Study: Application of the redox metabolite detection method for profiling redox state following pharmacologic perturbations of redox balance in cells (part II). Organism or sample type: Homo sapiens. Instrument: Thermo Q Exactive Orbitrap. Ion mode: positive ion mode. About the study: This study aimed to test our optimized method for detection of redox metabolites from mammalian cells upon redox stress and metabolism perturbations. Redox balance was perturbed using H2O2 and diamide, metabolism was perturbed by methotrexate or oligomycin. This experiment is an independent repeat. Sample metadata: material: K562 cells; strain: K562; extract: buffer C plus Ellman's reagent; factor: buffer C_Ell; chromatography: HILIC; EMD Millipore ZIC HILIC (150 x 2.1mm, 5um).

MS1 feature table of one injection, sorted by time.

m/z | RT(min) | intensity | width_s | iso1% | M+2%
590.610 | 19.72 | 1.6e5 | 22 | - | -
652.611 | 19.72 | 1.6e5 | 24 | - | -
574.637 | 19.72 | 1.5e5 | 33 | - | -
716.609 | 19.72 | 1.5e5 | 22 | - | -
660.681 | 19.72 | 1.5e5 | 33 | - | -
400.767 | 19.72 | 1.4e5 | 24 | - | -
622.725 | 19.72 | 1.4e5 | 26 | - | -
798.593 | 19.72 | 1.2e5 | 33 | 24 | -
576.635 | 19.72 | 1.0e5 | 31 | - | -
698.636 | 19.72 | 1.0e5 | 33 | - | -
176.865 | 19.72 | 9.8e4 | 15 | - | -
245.978 | 19.72 | 8.8e4 | 28 | - | -
462.768 | 19.72 | 7.4e4 | 22 | - | -
738.591 | 19.72 | 6.6e4 | 31 | - | -
212.852 | 19.72 | 6.6e4 | 41 | - | -
332.788 | 19.72 | 6.5e4 | 39 | - | -
723.236 | 19.72 | 6.5e4 | 22 | - | -
738.654 | 19.72 | 6.3e4 | 20 | - | -
176.862 | 19.72 | 5.6e4 | 11 | - | -
674.591 | 19.72 | 5.6e4 | 33 | - | -
362.811 | 19.72 | 5.4e4 | 24 | - | -
898.549 | 19.72 | 5.3e4 | 26 | - | -
642.695 | 19.72 | 5.1e4 | 20 | - | -
838.545 | 19.72 | 4.9e4 | 13 | - | -
688.644 | 19.72 | 4.9e4 | 13 | - | -
164.897 | 19.72 | 4.9e4 | 15 | - | -
238.875 | 19.72 | 4.8e4 | 9 | - | -
376.787 | 19.75 | 1.1e6 | 17 | - | -
370.753 | 19.75 | 1.1e6 | 20 | - | -
96.928 | 19.75 | 1.0e6 | 20 | - | -
414.743 | 19.75 | 8.6e5 | 20 | - | -
234.839 | 19.75 | 6.3e5 | 20 | - | -
476.743 | 19.75 | 5.0e5 | 20 | 6 | 45
372.751 | 19.75 | 4.5e5 | 22 | - | -
576.699 | 19.75 | 4.1e5 | 24 | 8 | 50
514.699 | 19.75 | 3.9e5 | 20 | 16 | 47
416.741 | 19.75 | 3.8e5 | 20 | - | -
638.699 | 19.75 | 3.1e5 | 22 | - | -
676.654 | 19.75 | 2.9e5 | 22 | - | -
614.654 | 19.75 | 2.4e5 | 24 | 27 | 68
176.883 | 19.75 | 2.0e5 | 22 | - | -
640.697 | 19.75 | 1.8e5 | 20 | - | -
678.653 | 19.75 | 1.8e5 | 22 | 25 | 41
438.787 | 19.75 | 1.6e5 | 17 | - | -
554.653 | 19.75 | 1.4e5 | 22 | - | -
508.665 | 19.75 | 1.4e5 | 20 | - | -
254.864 | 19.75 | 1.2e5 | 41 | - | -
538.744 | 19.75 | 9.8e4 | 20 | - | -
852.522 | 19.75 | 7.7e4 | 22 | - | -
914.525 | 19.75 | 7.3e4 | 22 | - | -
198.899 | 19.75 | 7.1e4 | 39 | - | -
380.783 | 19.75 | 7.0e4 | 15 | - | -
236.837 | 19.75 | 6.7e4 | 20 | - | -
374.749 | 19.75 | 5.7e4 | 24 | - | -
176.812 | 19.75 | 5.7e4 | 17 | - | -
534.676 | 19.75 | 5.7e4 | 20 | - | -
580.698 | 19.75 | 5.6e4 | 22 | - | -
690.566 | 19.75 | 5.1e4 | 22 | - | -
378.785 | 19.79 | 4.1e5 | 20 | - | -
452.699 | 19.79 | 3.4e5 | 22 | - | -
176.868 | 19.79 | 2.4e5 | 17 | - | -
454.697 | 19.79 | 2.0e5 | 20 | - | -
318.783 | 19.79 | 1.9e5 | 20 | - | -
252.048 | 19.79 | 1.7e5 | 39 | - | -
814.567 | 19.79 | 1.3e5 | 24 | - | -
176.882 | 19.79 | 1.0e5 | 20 | - | -
778.610 | 19.79 | 9.2e4 | 24 | - | -
340.829 | 19.79 | 9.0e4 | 20 | - | -
510.663 | 19.79 | 8.4e4 | 22 | - | -
854.521 | 19.79 | 8.1e4 | 20 | - | -
140.917 | 19.79 | 7.6e4 | 24 | - | -
878.567 | 19.79 | 7.0e4 | 20 | - | -
533.677 | 19.79 | 6.9e4 | 15 | - | -
876.568 | 19.79 | 6.8e4 | 17 | - | -
418.739 | 19.79 | 6.4e4 | 22 | - | -
440.786 | 19.79 | 5.3e4 | 15 | - | -
243.980 | 19.83 | 5.3e5 | 31 | 7 | -
552.656 | 19.83 | 2.1e5 | 22 | 35 | -
776.610 | 19.83 | 1.5e5 | 22 | - | -
592.609 | 19.83 | 1.2e5 | 22 | - | -
816.566 | 19.83 | 1.0e5 | 22 | - | -
654.609 | 19.83 | 9.6e4 | 22 | - | -
707.623 | 19.83 | 6.9e4 | 22 | - | -
746.609 | 19.83 | 6.3e4 | 15 | - | -
646.654 | 19.83 | 6.1e4 | 20 | - | -
665.632 | 19.83 | 5.6e4 | 11 | - | -
677.655 | 19.83 | 5.5e4 | 20 | - | -
792.519 | 19.83 | 5.3e4 | 11 | - | -
116.070 | 19.83 | 5.2e4 | 44 | - | -
280.827 | 19.83 | 4.8e4 | 17 | - | -
198.923 | 19.86 | 2.2e5 | 35 | - | -
714.610 | 19.86 | 1.6e5 | 22 | 44 | -
194.877 | 19.86 | 1.2e5 | 28 | - | -
336.810 | 19.86 | 9.0e4 | 39 | - | -
754.565 | 19.86 | 8.7e4 | 22 | - | -
790.521 | 19.86 | 5.8e4 | 22 | - | -
692.563 | 19.86 | 5.6e4 | 15 | - | -
818.565 | 19.86 | 5.2e4 | 15 | - | -
250.807 | 19.86 | 4.9e4 | 39 | - | -
119.085 | 19.90 | 1.6e5 | 117 | - | -
277.094 | 19.90 | 1.5e5 | 41 | - | -
172.919 | 19.90 | 1.3e5 | 44 | - | -
752.566 | 19.90 | 1.2e5 | 24 | - | -
288.006 | 19.90 | 6.4e4 | 35 | - | -
718.609 | 19.90 | 6.1e4 | 22 | - | -
916.522 | 19.90 | 5.7e4 | 20 | - | -
696.631 | 19.90 | 5.5e4 | 20 | 72 | -
174.896 | 19.90 | 4.9e4 | 55 | - | -
836.548 | 19.93 | 7.3e4 | 31 | - | -
526.690 | 19.93 | 6.5e4 | 13 | - | -
232.040 | 19.97 | 1.6e5 | 41 | - | -
800.591 | 19.97 | 7.7e4 | 31 | - | -
657.645 | 19.97 | 6.8e4 | 9 | - | -
222.108 | 19.97 | 6.2e4 | 20 | - | -
638.667 | 19.97 | 5.1e4 | 15 | - | -
180.086 | 19.97 | 5.0e4 | 48 | - | -
476.717 | 20.08 | 5.4e4 | 22 | - | -
520.707 | 20.12 | 6.6e4 | 13 | - | -
482.751 | 20.12 | 6.0e4 | 20 | - | -
422.749 | 20.12 | 5.5e4 | 18 | - | -
382.795 | 20.15 | 8.9e4 | 20 | - | -
542.690 | 20.15 | 4.7e4 | 18 | - | -
284.837 | 20.19 | 9.1e4 | 22 | - | -
340.804 | 20.19 | 5.2e4 | 22 | - | -
290.800 | 20.19 | 5.0e4 | 13 | - | -
460.744 | 20.19 | 4.9e4 | 15 | - | -
282.839 | 20.23 | 4.2e5 | 20 | - | -
404.777 | 20.23 | 8.5e4 | 18 | - | -
212.912 | 20.23 | 6.3e4 | 22 | - | -
234.833 | 20.23 | 5.3e4 | 15 | - | -
200.894 | 20.26 | 2.0e5 | 24 | - | -
322.831 | 20.26 | 1.5e5 | 20 | - | -
238.891 | 20.26 | 9.4e4 | 22 | - | -
316.814 | 20.26 | 7.0e4 | 18 | - | -
320.836 | 20.26 | 6.8e4 | 18 | - | -
388.803 | 20.26 | 6.7e4 | 20 | - | -
444.770 | 20.26 | 5.1e4 | 20 | - | -
234.869 | 20.30 | 9.3e4 | 22 | - | -
196.878 | 20.30 | 7.4e4 | 26 | - | -
218.859 | 20.30 | 5.0e4 | 22 | - | -
366.821 | 20.30 | 4.9e4 | 18 | - | -
266.865 | 20.34 | 2.4e5 | 24 | - | -
340.832 | 20.34 | 4.9e4 | 24 | - | -
144.927 | 20.37 | 1.1e6 | 31 | - | -
306.857 | 20.37 | 1.0e5 | 24 | - | -
300.840 | 20.37 | 8.7e4 | 22 | - | -
304.862 | 20.37 | 5.2e4 | 22 | - | -
268.863 | 20.37 | 5.0e4 | 20 | - | -
184.920 | 20.41 | 1.2e5 | 39 | - | -
178.903 | 20.41 | 8.5e4 | 37 | - | -
146.925 | 20.41 | 7.9e4 | 33 | - | -
234.922 | 20.41 | 6.8e4 | 33 | - | -
222.917 | 20.41 | 5.5e4 | 35 | - | -
158.922 | 20.41 | 4.9e4 | 24 | - | -
710.077 | 20.63 | 4.8e4 | 22 | - | -
324.858 | 20.66 | 5.5e4 | 26 | - | -
129.138 | 20.81 | 4.3e5 | 7 | - | -
